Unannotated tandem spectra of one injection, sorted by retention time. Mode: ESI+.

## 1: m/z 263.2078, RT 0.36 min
w [≤ 5 %]: 58.066; 62.982; 90.977; 104.107; 129.004; 143.018; 162.993; 181.097; 190.989; 192.985; 199.107; 214.024; 225.019; 240.971; 245.000; 252.973; 253.016; 260.962. m [5–20 %]: 176.094; 243.031. s [> 20 %]: 80.948; 88.087; 176.128.

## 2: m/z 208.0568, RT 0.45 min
w [≤ 5 %]: 167.030; 184.997; 190.045. s [> 20 %]: 185.041; 203.051; 208.057.

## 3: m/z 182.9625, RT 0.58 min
w [≤ 5 %]: 56.965; 86.993; 98.978; 105.003; 123.014; 126.973; 140.002; 149.008; 154.967; 158.015; 176.025; 181.004. m [5–20 %]: 116.988; 144.983; 172.978. s [> 20 %]: 134.999; 153.009; 162.994.

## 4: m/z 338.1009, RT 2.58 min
w [≤ 5 %]: 71.095; 193.846. m [5–20 %]: 169.986. s [> 20 %]: 338.101.

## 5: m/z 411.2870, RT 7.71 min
m [5–20 %]: 57.070; 75.044; 81.070; 83.086; 93.070; 95.086; 107.086; 109.101; 121.101; 133.101; 135.080; 145.101; 207.194; 393.314. s [> 20 %]: 69.070; 113.000; 411.284.

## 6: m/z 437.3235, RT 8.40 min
m [5–20 %]: 73.973; 123.117; 199.797; 225.146; 261.133; 281.200. s [> 20 %]: 437.323.

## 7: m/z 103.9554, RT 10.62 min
w [≤ 5 %]: 60.081; 66.002; 103.955. s [> 20 %]: 62.929.

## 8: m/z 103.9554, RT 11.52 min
w [≤ 5 %]: 70.025. m [5–20 %]: 60.081. s [> 20 %]: 62.929.

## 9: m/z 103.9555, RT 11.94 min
w [≤ 5 %]: 58.066; 60.081; 60.987; 61.928; 97.949; 103.956. m [5–20 %]: 78.997; 99.003. s [> 20 %]: 62.929; 97.008.

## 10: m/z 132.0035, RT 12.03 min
w [≤ 5 %]: 73.029; 78.998; 80.993; 86.096; 100.015; 100.024; 103.955; 104.008; 108.914; 111.020; 116.972; 117.959; 126.924; 132.003. m [5–20 %]: 90.903; 98.007; 108.958; 115.964. s [> 20 %]: 62.929; 72.937; 88.004; 89.002; 90.948; 97.009; 99.003; 113.964; 121.966; 122.019.

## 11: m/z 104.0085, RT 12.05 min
w [≤ 5 %]: 58.066; 60.987. m [5–20 %]: 78.997; 99.003. s [> 20 %]: 62.929; 97.008.

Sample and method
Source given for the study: environmental samples
Instrument: Q Exactive
Study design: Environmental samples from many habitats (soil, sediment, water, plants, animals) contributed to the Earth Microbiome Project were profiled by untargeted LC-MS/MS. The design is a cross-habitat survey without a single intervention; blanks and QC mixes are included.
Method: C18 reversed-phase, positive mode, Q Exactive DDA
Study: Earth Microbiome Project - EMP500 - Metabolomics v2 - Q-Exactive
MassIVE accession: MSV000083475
